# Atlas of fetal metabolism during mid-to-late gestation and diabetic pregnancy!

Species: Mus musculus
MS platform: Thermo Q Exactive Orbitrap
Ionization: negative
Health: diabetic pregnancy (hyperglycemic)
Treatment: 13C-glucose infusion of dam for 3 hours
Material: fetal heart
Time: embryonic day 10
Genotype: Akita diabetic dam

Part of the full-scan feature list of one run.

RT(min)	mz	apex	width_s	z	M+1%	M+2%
16.04	206.9165	1.4e5	31	-	-	-
16.04	100.9972	1.3e5	31	-	-	-
16.04	122.9470	1.3e5	17	-	-	-
16.04	640.7777	1.3e5	13	-	-	-
16.04	100.9699	1.2e5	24	-	-	-
16.04	662.7733	1.1e5	17	-	-	-
16.04	188.9728	9.4e4	20	-	-	-
16.04	100.9792	8.3e4	44	-	-	-
16.04	188.9019	7.9e4	24	-	-	-
16.04	461.8365	6.6e4	24	-	-	-
16.04	163.9930	6.4e4	27	-	-	-
16.04	144.9711	5.8e4	41	-	-	-
16.04	140.9535	4.1e4	20	-	-	-
16.10	328.8874	2.5e5	17	-	-	-
16.10	500.8235	2.5e5	14	-	-	-
16.10	562.7972	2.2e5	17	-	-	-
16.10	372.8772	2.1e5	17	-	-	-
16.10	394.8593	1.8e5	20	-	-	-
16.10	122.9306	1.5e5	27	-	-	-
16.10	100.9983	1.2e5	27	-	-	-
16.10	143.0313	8.9e4	37	-	-	-
16.10	302.8901	7.8e4	14	-	-	-
16.10	100.9905	7.7e4	24	-	-	-
16.10	100.9893	7.3e4	34	-	-	-
16.10	122.9759	5.7e4	24	-	-	-
16.16	538.7788	2.8e5	17	-	-	-
16.16	122.9806	2.5e5	34	-	-	-
16.16	644.7432	2.4e5	14	-	-	-
16.16	363.8591	2.1e5	14	-	-	-
16.16	293.8983	2.1e5	17	-	-	-
16.16	253.9057	1.9e5	21	-	-	-
16.16	424.8284	1.8e5	14	-	-	-
16.16	516.7971	1.7e5	13	-	-	-
16.16	266.9134	1.7e5	24	-	-	-
16.16	122.9528	1.6e5	10	-	-	-
16.16	371.8461	1.4e5	13	-	-	-
16.16	434.8131	1.2e5	13	-	-	-
16.16	578.7714	1.1e5	14	-	-	-
16.16	204.9438	1.1e5	21	-	-	-
16.16	269.9006	1.1e5	21	-	-	-
16.16	359.8699	1.0e5	24	-	-	-
16.16	188.9132	8.3e4	24	-	-	-
16.16	766.6829	8.2e4	13	-	-	-
16.16	184.9950	7.8e4	41	-	-	-
16.16	290.8932	7.5e4	17	-	-	-
16.16	166.9787	7.2e4	27	-	-	-
16.16	203.9282	6.6e4	13	-	-	-
16.16	138.8965	6.4e4	13	-	-	-
16.16	309.8930	6.3e4	14	-	-	-
16.16	472.8330	6.2e4	17	-	-	-
16.16	204.8354	5.9e4	13	-	-	-
16.16	474.8055	5.0e4	34	-	-	-
16.16	144.9931	3.5e4	48	-	-	-
16.16	140.9603	3.3e4	27	-	-	-
16.22	388.8513	2.3e5	21	-	-	-
16.22	554.7528	2.0e5	41	-	-	-
16.22	410.8334	1.8e5	21	-	-	-
16.22	368.8409	1.5e5	21	-	-	-
16.22	269.8797	1.4e5	24	-	-	-
16.22	660.7175	1.2e5	13	-	-	-
16.22	138.9578	1.2e5	27	-	-	-
16.22	344.8614	1.1e5	21	-	-	-
16.22	594.7458	9.8e4	35	-	-	-
16.22	138.9455	8.5e4	17	-	-	-
16.22	782.6551	7.6e4	14	-	-	-
16.22	163.9356	7.6e4	27	-	-	-
16.22	166.9352	7.2e4	24	-	-	-
16.22	391.8414	6.0e4	24	-	-	-
16.22	375.8436	5.7e4	21	-	-	-
16.22	180.9510	5.1e4	27	-	-	-
16.22	534.7693	4.4e4	35	-	-	-
16.22	224.9212	3.9e4	21	-	-	-
16.22	180.9875	3.4e4	21	-	-	-
16.28	161.9563	2.7e5	28	-	-	-
16.28	244.9310	1.8e5	31	-	-	-
16.28	488.7813	1.7e5	38	-	-	-
16.28	116.9538	1.7e5	17	-	-	-
16.28	158.9490	1.4e5	27	-	-	-
16.28	532.7712	1.4e5	35	-	-	-
16.28	306.8670	1.3e5	24	-	-	-
16.28	116.9736	1.3e5	21	-	-	-
16.28	384.8152	1.2e5	24	-	-	-
16.28	116.9618	1.1e5	24	-	-	-
16.28	204.8793	8.9e4	24	-	-	-
16.28	488.8071	8.4e4	17	-	-	-
16.28	366.8687	7.3e4	17	-	-	-
16.28	262.9033	7.2e4	21	-	-	-
16.28	284.8853	6.9e4	24	-	-	-
16.28	309.8722	6.7e4	21	-	-	-
16.28	406.8228	5.7e4	14	-	-	-
16.28	220.8496	5.5e4	21	-	-	-
16.28	160.9268	4.9e4	28	-	-	-
16.28	98.9473	4.2e4	17	-	-	-
16.28	240.8953	3.9e4	17	-	-	-
16.28	572.7247	3.7e4	38	-	-	-
16.28	638.7355	3.6e4	35	-	-	-
16.28	116.9655	3.5e4	38	-	-	-
16.28	800.6277	3.4e4	34	-	-	-
16.28	387.8204	3.3e4	38	-	-	-
16.28	325.8460	3.2e4	14	-	-	-
16.28	325.8669	2.6e4	17	-	-	-
16.33	156.9123	2.9e5	24	-	-	-
16.33	298.8611	2.8e5	17	-	-	-
16.33	172.9249	2.5e5	21	-	-	-
16.33	398.7911	2.5e5	24	-	-	-
16.33	278.8513	2.2e5	17	-	-	-
16.33	336.8170	2.1e5	17	-	-	-
16.33	404.8252	2.1e5	21	-	-	-
16.33	238.8971	2.1e5	21	-	-	-
16.33	420.7990	1.6e5	17	-	-	-
16.33	426.8072	1.6e5	38	-	-	-
16.33	570.7267	1.5e5	38	-	-	-
16.33	442.7811	1.5e5	17	-	-	-
16.33	254.8712	1.4e5	17	-	-	-
16.33	548.7453	1.4e5	41	-	-	-
16.33	322.8407	1.4e5	17	-	-	-
16.33	466.7607	1.1e5	41	-	-	-
16.33	182.9549	1.1e5	80	-	-	-
16.33	504.7553	1.1e5	41	-	-	-
16.33	218.9132	1.0e5	17	-	-	-
16.33	97.9825	9.9e4	27	-	-	-
16.33	382.8431	9.5e4	17	-	-	-
16.33	115.9743	9.4e4	24	-	-	-
16.33	203.9074	9.3e4	21	-	-	-
16.33	360.7966	9.1e4	17	-	-	-
16.33	138.9839	7.9e4	21	-	-	-
16.33	692.6649	7.8e4	34	-	-	-
16.33	360.8356	7.6e4	17	-	-	-
16.33	134.9702	7.5e4	58	-	-	-
16.33	400.7891	7.5e4	21	-	-	-
16.33	177.9304	7.4e4	17	-	-	-
16.33	458.7552	7.1e4	14	-	-	-
16.33	159.0053	7.0e4	24	-	-	-
16.33	285.8536	7.0e4	17	-	-	-
16.33	504.7813	7.0e4	14	-	-	-
16.33	338.8144	6.2e4	14	-	-	-
16.33	670.6833	6.2e4	34	-	-	-
16.33	654.7093	5.5e4	34	-	-	-
16.33	520.7286	5.4e4	45	-	-	-
16.33	648.7009	5.3e4	38	-	-	-
16.33	526.7629	5.1e4	41	-	-	-
16.33	182.9032	5.0e4	27	-	-	-
16.33	501.7712	4.9e4	31	1	46	-
16.33	550.7437	4.7e4	31	-	-	-
16.33	138.9359	4.7e4	21	-	-	-
16.33	422.7973	4.7e4	24	-	-	-
16.33	444.7795	4.5e4	48	-	-	-
16.33	632.7266	4.4e4	34	-	-	-
16.33	224.8828	3.9e4	17	-	-	-
16.33	115.0154	3.8e4	24	-	-	-
16.33	194.9481	3.4e4	52	-	-	-
16.33	97.9636	3.2e4	31	-	-	-
16.33	626.7189	3.0e4	45	-	-	-
16.33	631.6948	2.8e4	27	-	-	-
16.33	922.5650	2.7e4	31	-	-	-
16.33	694.6626	2.6e4	24	-	-	-
16.33	202.9171	2.5e4	70	-	-	-
16.33	816.6020	2.4e4	27	-	-	-
16.39	116.9719	2.1e5	27	-	-	-
16.39	116.9542	1.4e5	24	-	-	-
16.39	292.8273	1.2e5	17	-	-	-
16.39	586.7007	1.2e5	41	-	-	-
16.39	141.9723	1.1e5	27	-	-	-
16.39	564.7194	1.1e5	48	-	-	-
16.39	456.7759	7.8e4	31	-	-	-
16.39	300.8589	6.9e4	14	-	-	-
16.39	602.6740	6.4e4	17	-	-	-
16.39	72.9751	6.4e4	24	-	-	-
16.39	708.6387	6.4e4	20	-	-	-
16.39	414.7651	6.3e4	14	-	-	-
16.39	160.9704	6.1e4	24	-	-	-
16.39	814.6029	6.1e4	41	-	-	-
16.39	610.7186	5.6e4	34	-	-	-
16.39	242.8945	5.4e4	17	-	-	-
16.39	116.9638	5.2e4	24	-	-	-
16.39	100.9633	4.9e4	27	-	-	-
16.39	160.9427	4.7e4	17	-	-	-
16.39	626.6924	4.5e4	34	-	-	-
16.39	436.7727	4.2e4	14	-	-	-
16.39	936.5413	4.1e4	31	-	-	-
16.39	830.5767	3.8e4	38	-	-	-
16.39	391.8176	3.8e4	28	-	-	-
16.39	588.6986	3.6e4	38	-	-	-
16.39	952.5135	3.5e4	28	-	-	-
16.39	495.7628	3.5e4	34	-	-	-
16.39	686.6567	3.4e4	42	-	-	-
16.39	198.9617	3.4e4	17	-	-	-
16.39	566.7174	3.4e4	45	-	-	-
16.39	174.9230	3.3e4	21	-	-	-
16.39	792.6200	3.2e4	34	-	-	-
16.39	487.7757	2.5e4	31	-	-	-
16.39	938.5387	2.3e4	27	-	-	-
16.45	146.9850	1.3e5	34	-	-	-
16.45	106.9925	1.2e5	28	-	-	-
16.45	183.0292	9.8e4	55	-	-	-
16.45	182.9557	9.1e4	117	-	-	-
16.45	184.9870	3.6e4	55	-	-	-
16.50	125.0031	9.7e4	28	-	-	-
16.50	212.9572	6.1e4	38	-	-	-
16.50	623.7091	3.1e4	27	1	63	-
